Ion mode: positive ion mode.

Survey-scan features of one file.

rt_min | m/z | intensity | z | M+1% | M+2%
10.49 | 141.961 | 5.9e1 | - | - | -
10.52 | 186.956 | 8.0e1 | - | - | -
10.55 | 191.181 | 4.9e1 | - | - | -
10.57 | 390.310 | 5.3e1 | - | - | -
10.58 | 346.293 | 7.0e1 | - | - | -
10.58 | 141.959 | 6.8e1 | - | - | -
10.59 | 354.270 | 5.0e1 | - | - | -
10.60 | 694.378 | 4.7e1 | - | - | -
10.62 | 390.313 | 4.7e1 | - | - | -
10.63 | 113.964 | 7.9e1 | - | - | -
10.64 | 354.274 | 5.3e1 | - | - | -
10.69 | 353.264 | 6.3e1 | - | - | -
10.69 | 130.010 | 5.4e1 | - | - | -
10.75 | 186.957 | 8.2e1 | - | - | -
10.78 | 141.962 | 6.3e1 | - | - | -
10.85 | 128.950 | 4.6e1 | - | - | -
10.99 | 141.962 | 6.3e1 | - | - | -
11.04 | 141.959 | 6.3e1 | - | - | -
11.15 | 353.261 | 7.9e1 | - | - | -
11.15 | 110.018 | 6.6e1 | - | - | -
11.15 | 130.008 | 7.1e1 | - | - | -
11.24 | 141.959 | 6.1e1 | - | - | -
11.29 | 141.962 | 7.4e1 | - | - | -
11.30 | 186.959 | 6.7e1 | - | - | -
11.36 | 186.955 | 6.7e1 | - | - | -
11.42 | 353.261 | 5.3e1 | - | - | -
11.42 | 186.961 | 7.7e1 | - | - | -
11.49 | 353.262 | 4.6e1 | - | - | -
11.53 | 184.985 | 5.6e1 | - | - | -
11.60 | 130.968 | 4.7e1 | - | - | -
11.63 | 353.264 | 4.8e1 | - | - | -
11.64 | 139.988 | 5.2e1 | - | - | -
11.69 | 186.956 | 6.7e1 | - | - | -
11.81 | 335.271 | 7.5e1 | - | - | -
11.81 | 366.311 | 5.1e1 | - | - | -
11.81 | 528.394 | 1.3e2 | - | - | -
11.84 | 396.325 | 6.1e1 | - | - | -
11.87 | 572.421 | 7.5e1 | - | - | -
11.89 | 616.436 | 5.2e1 | - | - | -
11.90 | 614.392 | 7.6e1 | - | - | -
11.94 | 366.317 | 6.0e1 | - | - | -
11.95 | 396.326 | 6.1e1 | - | - | -
11.97 | 614.399 | 7.3e1 | 1 | 33 | -
11.97 | 399.239 | 6.9e1 | - | - | -
12.00 | 113.964 | 7.1e1 | - | - | -
12.00 | 616.443 | 5.1e1 | - | - | -
12.01 | 542.414 | 4.9e1 | - | - | -
12.02 | 498.386 | 6.0e1 | - | - | -
12.02 | 792.469 | 5.8e1 | - | - | -
12.02 | 379.296 | 5.4e1 | - | - | -
12.03 | 614.396 | 7.8e1 | - | - | -
12.03 | 184.987 | 5.3e1 | - | - | -
12.04 | 775.435 | 8.5e1 | 1 | 55 | -
12.05 | 792.458 | 5.6e1 | - | - | -
12.06 | 396.320 | 5.8e1 | - | - | -
12.08 | 423.323 | 4.6e1 | - | - | -
12.10 | 139.989 | 6.4e1 | - | - | -
12.14 | 379.293 | 5.0e1 | - | - | -
12.16 | 613.391 | 1.5e2 | - | - | -
12.16 | 542.408 | 5.0e1 | 1 | 33 | -
12.19 | 366.317 | 6.0e1 | - | - | -
12.20 | 182.970 | 5.8e1 | - | - | -
12.24 | 454.362 | 7.1e1 | - | - | -
12.24 | 396.320 | 6.9e1 | - | - | -
12.24 | 616.445 | 4.9e1 | - | - | -
12.24 | 182.966 | 5.7e1 | - | - | -
12.25 | 572.419 | 8.4e1 | - | - | -
12.25 | 379.296 | 5.4e1 | - | - | -
12.27 | 498.385 | 7.3e1 | - | - | -
12.28 | 542.411 | 5.3e1 | 1 | 29 | -
12.30 | 440.346 | 1.2e2 | - | - | -
12.30 | 528.399 | 1.1e2 | - | - | -
12.30 | 396.325 | 6.8e1 | 1 | 39 | -
12.30 | 366.317 | 6.0e1 | - | - | -
12.30 | 335.272 | 8.0e1 | - | - | -
12.30 | 410.338 | 7.0e1 | - | - | -
12.31 | 484.371 | 1.5e2 | 1 | 35 | -
12.33 | 139.986 | 6.0e1 | - | - | -
12.35 | 379.301 | 6.2e1 | - | - | -
12.36 | 454.358 | 6.3e1 | - | - | -
12.37 | 776.438 | 4.9e1 | - | - | -
12.40 | 528.401 | 7.0e1 | - | - | -
12.41 | 410.340 | 5.5e1 | - | - | -
12.43 | 440.347 | 8.0e1 | - | - | -
12.44 | 775.435 | 7.9e1 | - | - | -
12.44 | 792.458 | 4.8e1 | - | - | -
12.46 | 613.392 | 1.3e2 | - | - | -
12.52 | 154.980 | 5.1e1 | - | - | -
12.52 | 366.336 | 5.0e1 | - | - | -
12.55 | 440.350 | 6.2e1 | - | - | -
12.55 | 410.342 | 5.6e1 | - | - | -
12.56 | 184.985 | 7.6e1 | - | - | -
12.56 | 158.004 | 7.5e1 | - | - | -
12.57 | 556.427 | 5.0e1 | 1 | 41 | -
12.57 | 182.970 | 5.7e1 | - | - | -
12.63 | 396.328 | 5.0e1 | - | - | -
12.65 | 182.966 | 6.0e1 | - | - | -
12.71 | 440.346 | 6.6e1 | - | - | -
12.74 | 182.966 | 5.4e1 | - | - | -
12.74 | 149.023 | 1.1e2 | - | - | -
12.78 | 613.389 | 5.3e1 | - | - | -
12.86 | 182.962 | 6.8e1 | - | - | -
12.86 | 512.395 | 6.0e1 | - | - | -
12.87 | 468.378 | 5.3e1 | - | - | -
12.90 | 528.392 | 5.9e1 | - | - | -
12.92 | 186.966 | 5.5e1 | - | - | -
12.93 | 484.375 | 6.3e1 | - | - | -
12.93 | 468.370 | 5.3e1 | - | - | -
12.94 | 182.966 | 6.2e1 | - | - | -
12.94 | 512.399 | 5.5e1 | - | - | -
12.94 | 572.416 | 4.7e1 | - | - | -
12.97 | 484.367 | 6.3e1 | - | - | -
12.98 | 634.429 | 5.3e1 | - | - | -
13.00 | 396.337 | 4.7e1 | - | - | -
13.01 | 512.395 | 5.3e1 | - | - | -
13.02 | 484.373 | 6.4e1 | - | - | -
13.02 | 641.425 | 5.8e1 | - | - | -
13.05 | 184.983 | 7.4e1 | - | - | -
13.05 | 528.394 | 5.5e1 | - | - | -
13.07 | 590.406 | 4.7e1 | 1 | 49 | -
13.09 | 186.971 | 6.0e1 | - | - | -
13.10 | 154.975 | 4.9e1 | - | - | -
13.10 | 141.983 | 4.7e1 | - | - | -
13.13 | 484.370 | 6.4e1 | - | - | -
13.20 | 641.419 | 6.1e1 | - | - | -
13.20 | 454.364 | 4.8e1 | - | - | -
13.20 | 112.517 | 4.6e1 | - | - | -
13.21 | 570.436 | 4.8e1 | - | - | -
13.22 | 484.375 | 6.0e1 | - | - | -
13.22 | 410.346 | 4.7e1 | - | - | -
13.23 | 186.975 | 6.3e1 | - | - | -
13.23 | 512.389 | 5.0e1 | - | - | -
13.23 | 113.964 | 4.6e1 | - | - | -
13.27 | 182.965 | 7.9e1 | - | - | -
13.27 | 396.333 | 5.1e1 | - | - | -
13.28 | 484.367 | 6.6e1 | - | - | -
13.31 | 641.423 | 6.0e1 | 1 | 51 | -
13.32 | 158.005 | 5.4e1 | - | - | -
13.34 | 186.980 | 6.0e1 | - | - | -
13.34 | 141.959 | 4.6e1 | - | - | -
13.35 | 410.341 | 4.8e1 | - | - | -
13.38 | 484.375 | 5.6e1 | - | - | -
13.39 | 182.962 | 8.2e1 | - | - | -
13.40 | 141.982 | 5.2e1 | - | - | -
13.41 | 186.971 | 6.6e1 | - | - | -
13.44 | 223.987 | 5.7e1 | - | - | -
13.48 | 410.349 | 5.6e1 | - | - | -
13.49 | 639.260 | 1.1e2 | - | - | -
13.49 | 657.259 | 5.4e1 | - | - | -
13.50 | 115.963 | 4.7e1 | - | - | -
13.50 | 440.350 | 5.3e1 | - | - | -
13.50 | 141.985 | 5.1e1 | - | - | -
13.56 | 158.967 | 4.7e1 | - | - | -
13.56 | 528.395 | 6.4e1 | - | - | -
13.58 | 514.342 | 5.2e1 | - | - | -
13.59 | 693.396 | 7.2e1 | - | - | -
13.59 | 658.483 | 6.4e1 | 1 | 35 | -
13.59 | 526.411 | 6.0e1 | - | - | -
13.59 | 186.977 | 5.5e1 | - | - | -
13.61 | 655.256 | 7.3e1 | - | - | -
13.61 | 656.260 | 7.0e1 | - | - | -
13.61 | 570.444 | 5.8e1 | - | - | -
13.61 | 640.264 | 5.3e1 | - | - | -
13.61 | 154.970 | 4.7e1 | - | - | -
13.62 | 158.002 | 5.0e1 | - | - | -
13.66 | 440.345 | 6.3e1 | - | - | -
13.66 | 514.345 | 5.0e1 | - | - | -
13.67 | 657.264 | 6.6e1 | - | - | -
13.67 | 337.323 | 5.1e1 | - | - | -
13.67 | 469.268 | 4.8e1 | - | - | -
13.68 | 396.337 | 5.2e1 | - | - | -
13.68 | 532.356 | 4.7e1 | - | - | -
13.71 | 607.243 | 6.0e1 | - | - | -
13.71 | 186.978 | 5.9e1 | - | - | -
13.72 | 440.356 | 6.2e1 | - | - | -
13.72 | 410.348 | 6.0e1 | - | - | -
13.73 | 424.358 | 7.2e1 | - | - | -
13.76 | 570.438 | 7.8e1 | - | - | -
13.76 | 656.267 | 6.4e1 | - | - | -
13.76 | 263.232 | 5.1e1 | - | - | -
13.78 | 440.344 | 6.5e1 | - | - | -
13.79 | 657.267 | 7.7e1 | - | - | -
13.79 | 615.462 | 5.2e1 | - | - | -
13.81 | 514.341 | 5.7e1 | - | - | -
13.82 | 452.395 | 5.0e1 | - | - | -
13.83 | 514.348 | 5.4e1 | - | - | -
13.83 | 531.355 | 1.2e2 | - | - | -
13.83 | 656.263 | 6.0e1 | - | - | -
13.85 | 186.975 | 6.4e1 | - | - | -
13.85 | 703.513 | 5.4e1 | - | - | -
13.86 | 513.346 | 1.4e2 | - | - | -
13.86 | 790.556 | 8.9e1 | - | - | -
13.86 | 141.982 | 5.9e1 | - | - | -
13.86 | 532.356 | 4.9e1 | - | - | -
13.86 | 366.310 | 4.6e1 | - | - | -
13.87 | 693.398 | 7.6e1 | - | - | -
13.87 | 410.347 | 6.6e1 | - | - | -
13.88 | 834.585 | 8.5e1 | - | - | -
13.88 | 710.429 | 5.5e1 | - | - | -
13.88 | 572.428 | 5.0e1 | - | - | -
13.89 | 440.356 | 7.4e1 | - | - | -
13.89 | 747.535 | 6.3e1 | - | - | -
13.90 | 438.377 | 8.4e1 | - | - | -
13.90 | 424.362 | 7.3e1 | - | - | -
13.90 | 454.369 | 5.5e1 | - | - | -
13.90 | 512.402 | 4.8e1 | - | - | -
13.91 | 280.259 | 1.6e2 | - | - | -
13.91 | 186.980 | 7.0e1 | - | - | -
13.92 | 141.982 | 6.9e1 | - | - | -
13.93 | 791.561 | 4.7e1 | - | - | -
13.94 | 223.985 | 6.5e1 | - | - | -
13.96 | 335.273 | 5.6e1 | - | - | -
13.96 | 659.498 | 5.0e1 | - | - | -
13.97 | 263.233 | 5.3e1 | - | - | -
13.97 | 113.015 | 5.2e1 | - | - | -
13.98 | 528.397 | 7.0e1 | - | - | -
13.98 | 468.380 | 5.8e1 | - | - | -
13.99 | 484.374 | 7.5e1 | - | - | -
13.99 | 440.348 | 5.7e1 | - | - | -
13.99 | 761.481 | 5.3e1 | - | - | -
14.00 | 424.368 | 7.8e1 | - | - | -
14.01 | 438.384 | 9.9e1 | - | - | -
14.01 | 482.397 | 9.0e1 | - | - | -
14.01 | 599.415 | 5.3e1 | - | - | -
14.02 | 746.535 | 1.2e2 | 1 | 49 | -
14.02 | 140.995 | 6.1e1 | - | - | -
14.02 | 158.962 | 4.9e1 | - | - | -
14.02 | 450.390 | 4.9e1 | - | - | -
14.03 | 702.512 | 1.4e2 | 1 | 47 | -
14.03 | 659.492 | 6.6e1 | - | - | -
14.03 | 141.985 | 6.1e1 | - | - | -
14.03 | 615.466 | 5.8e1 | - | - | -
14.03 | 396.328 | 5.0e1 | - | - | -
14.03 | 496.415 | 4.9e1 | - | - | -
14.04 | 812.480 | 9.5e1 | - | - | -
14.04 | 143.960 | 7.5e1 | - | - | -
14.04 | 571.449 | 5.3e1 | - | - | -
14.05 | 223.987 | 8.2e1 | - | - | -
14.05 | 408.352 | 5.4e1 | - | - | -
14.06 | 186.983 | 5.6e1 | - | - | -
14.06 | 439.389 | 5.2e1 | - | - | -
14.07 | 658.487 | 1.5e2 | 1 | 37 | 20
14.08 | 440.346 | 5.5e1 | - | - | -
14.08 | 466.416 | 5.3e1 | - | - | -
14.08 | 605.355 | 5.1e1 | - | - | -
14.08 | 584.444 | 4.7e1 | - | - | -
14.08 | 422.367 | 4.6e1 | - | - | -
14.09 | 834.586 | 5.5e1 | - | - | -
14.10 | 812.484 | 1.4e2 | - | - | -
14.10 | 657.272 | 5.6e1 | - | - | -
14.10 | 614.466 | 1.4e2 | - | - | -
14.10 | 599.410 | 7.6e1 | - | - | -
14.10 | 335.274 | 5.7e1 | - | - | -
14.10 | 468.381 | 5.0e1 | - | - | -
14.10 | 464.407 | 4.7e1 | - | - | -
14.11 | 352.314 | 1.3e2 | 1 | 38 | -
14.11 | 482.394 | 9.1e1 | - | - | -
14.11 | 186.977 | 7.5e1 | - | - | -
14.11 | 487.353 | 4.8e1 | - | - | -
14.11 | 462.385 | 4.6e1 | - | - | -
14.12 | 834.576 | 4.8e1 | - | - | -
14.13 | 658.488 | 1.3e2 | - | - | -
14.14 | 454.381 | 7.5e1 | - | - | -
14.14 | 496.401 | 5.5e1 | - | - | -
14.14 | 453.393 | 5.3e1 | - | - | -
14.14 | 436.379 | 5.1e1 | - | - | -
14.15 | 570.441 | 1.5e2 | 1 | 39 | -
14.15 | 396.333 | 4.7e1 | - | - | -
14.16 | 410.352 | 6.7e1 | - | - | -
14.16 | 527.417 | 5.4e1 | - | - | -
14.17 | 615.452 | 7.6e1 | - | - | -
14.18 | 469.265 | 5.4e1 | - | - | -
14.18 | 454.362 | 5.4e1 | - | - | -
14.18 | 443.328 | 4.7e1 | - | - | -
14.19 | 526.415 | 1.2e2 | - | - | -
14.19 | 482.389 | 1.2e2 | - | - | -
14.19 | 356.377 | 5.4e1 | - | - | -
14.20 | 572.425 | 5.4e1 | - | - | -
14.20 | 498.386 | 5.0e1 | - | - | -
14.20 | 476.413 | 4.6e1 | - | - | -
14.21 | 540.432 | 4.8e1 | - | - | -
14.21 | 703.513 | 4.6e1 | - | - | -
14.21 | 469.274 | 6.4e1 | - | - | -
14.21 | 657.263 | 6.0e1 | - | - | -
14.21 | 663.404 | 5.6e1 | - | - | -
14.21 | 356.382 | 5.3e1 | - | - | -
14.21 | 501.345 | 5.0e1 | - | - | -
14.22 | 482.400 | 1.1e2 | - | - | -
14.22 | 182.961 | 9.5e1 | - | - | -
14.22 | 528.402 | 7.7e1 | - | - | -
14.23 | 796.492 | 1.1e2 | 1 | 51 | 21
14.23 | 571.450 | 6.0e1 | - | - | -
14.23 | 639.255 | 5.9e1 | - | - | -
14.24 | 526.418 | 1.3e2 | - | - | -
14.24 | 813.489 | 8.4e1 | - | - | -
14.26 | 661.206 | 9.6e1 | 1 | 37 | -
14.26 | 465.381 | 5.5e1 | - | - | -
14.27 | 438.381 | 1.3e2 | - | - | -
14.27 | 366.311 | 5.0e1 | - | - | -
14.27 | 512.394 | 4.8e1 | - | - | -
14.27 | 452.394 | 1.3e2 | - | - | -
14.27 | 703.522 | 4.6e1 | - | - | -
14.28 | 182.963 | 9.3e1 | - | - | -
14.28 | 462.397 | 5.0e1 | - | - | -
14.29 | 408.355 | 6.6e1 | - | - | -
14.29 | 453.403 | 6.4e1 | - | - | -
14.29 | 487.337 | 6.0e1 | - | - | -
14.29 | 436.384 | 4.6e1 | - | - | -
14.31 | 426.397 | 5.9e1 | - | - | -
14.31 | 550.503 | 5.3e1 | - | - | -
14.32 | 746.538 | 6.8e1 | - | - | -
14.32 | 186.977 | 8.8e1 | - | - | -
14.33 | 469.270 | 4.7e1 | - | - | -
14.34 | 616.457 | 4.6e1 | - | - | -
14.35 | 796.490 | 1.0e2 | 1 | 45 | -
14.35 | 466.413 | 7.5e1 | - | - | -
14.35 | 654.242 | 6.7e1 | - | - | -
14.35 | 657.259 | 6.6e1 | - | - | -
14.35 | 639.265 | 6.5e1 | - | - | -
14.36 | 496.406 | 5.7e1 | - | - | -
14.37 | 450.398 | 6.8e1 | - | - | -
14.38 | 653.238 | 7.8e1 | - | - | -
14.38 | 790.548 | 5.3e1 | - | - | -
14.39 | 498.384 | 5.7e1 | - | - | -
14.39 | 469.262 | 4.8e1 | - | - | -
14.40 | 656.257 | 1.3e2 | - | - | -
14.41 | 482.406 | 1.1e2 | - | - | -
14.41 | 367.179 | 7.3e1 | - | - | -
14.41 | 487.346 | 5.8e1 | - | - | -
14.41 | 542.418 | 4.8e1 | - | - | -
14.42 | 410.350 | 6.7e1 | - | - | -
14.42 | 243.883 | 5.6e1 | - | - | -
14.42 | 494.457 | 5.0e1 | - | - | -
14.42 | 522.479 | 4.9e1 | - | - | -
14.43 | 746.538 | 6.3e1 | - | - | -
14.43 | 520.472 | 4.7e1 | - | - | -
14.44 | 284.910 | 5.1e1 | - | - | -
14.45 | 440.408 | 6.9e1 | - | - | -
14.46 | 468.433 | 5.9e1 | - | - | -
14.47 | 466.427 | 9.2e1 | - | - | -
14.47 | 584.470 | 4.9e1 | - | - | -
14.47 | 615.477 | 4.8e1 | - | - | -
14.49 | 186.977 | 8.4e1 | - | - | -
14.49 | 367.182 | 7.2e1 | - | - | -
14.49 | 462.397 | 6.5e1 | - | - | -
14.49 | 366.310 | 5.2e1 | - | - | -
14.50 | 702.517 | 7.6e1 | - | - | -
14.50 | 440.418 | 7.6e1 | - | - | -
14.50 | 653.235 | 7.5e1 | - | - | -
14.50 | 436.379 | 5.2e1 | - | - | -
14.50 | 600.443 | 4.8e1 | - | - | -
14.51 | 454.424 | 9.0e1 | - | - | -
14.52 | 494.446 | 5.7e1 | - | - | -
14.52 | 493.434 | 4.9e1 | - | - | -
14.53 | 468.446 | 6.0e1 | - | - | -
14.53 | 638.249 | 5.3e1 | - | - | -
14.53 | 520.462 | 5.2e1 | - | - | -
14.54 | 702.507 | 7.9e1 | - | - | -
14.54 | 426.400 | 5.9e1 | - | - | -
14.54 | 284.908 | 5.7e1 | - | - | -
14.54 | 522.488 | 4.7e1 | - | - | -
14.54 | 442.427 | 4.7e1 | - | - | -
14.54 | 484.373 | 9.2e1 | - | - | -
14.55 | 182.962 | 1.1e2 | - | - | -
14.55 | 352.312 | 5.8e1 | - | - | -
14.55 | 479.423 | 5.6e1 | - | - | -
14.56 | 494.453 | 8.3e1 | - | - | -
14.56 | 422.364 | 4.6e1 | - | - | -
14.58 | 658.490 | 9.6e1 | - | - | -
14.58 | 462.397 | 6.2e1 | - | - | -
14.58 | 550.511 | 5.5e1 | - | - | -
14.58 | 600.431 | 5.0e1 | - | - | -
14.58 | 369.173 | 4.8e1 | - | - | -
14.59 | 465.400 | 6.5e1 | - | - | -
14.59 | 597.422 | 4.8e1 | - | - | -
14.60 | 668.326 | 8.2e1 | 1 | 57 | -
14.60 | 737.347 | 8.1e1 | - | - | -
14.60 | 696.319 | 8.0e1 | - | - | -
14.60 | 410.345 | 7.9e1 | 1 | 45 | -
14.60 | 479.431 | 6.3e1 | - | - | -
14.60 | 819.229 | 4.8e1 | 1 | 58 | -
14.61 | 724.350 | 1.0e2 | - | - | -
14.61 | 738.364 | 1.0e2 | - | - | -
14.61 | 388.128 | 7.9e1 | - | - | -
14.61 | 512.399 | 6.3e1 | - | - | -
14.61 | 536.491 | 6.1e1 | - | - | -
14.61 | 548.501 | 5.3e1 | - | - | -
14.61 | 514.428 | 4.8e1 | - | - | -
14.62 | 636.273 | 1.4e2 | - | - | -
14.62 | 737.337 | 8.0e1 | - | - | -
14.62 | 522.482 | 6.5e1 | 1 | 55 | -
14.62 | 487.358 | 4.6e1 | - | - | -
14.63 | 780.226 | 7.7e1 | - | - | -
14.63 | 436.377 | 6.0e1 | - | - | -
14.63 | 467.426 | 5.8e1 | - | - | -
14.63 | 493.443 | 5.7e1 | - | - | -
14.63 | 746.532 | 5.6e1 | - | - | -
14.63 | 491.425 | 5.0e1 | - | - | -
14.64 | 659.270 | 7.5e1 | - | - | -
14.64 | 396.330 | 5.7e1 | - | - | -
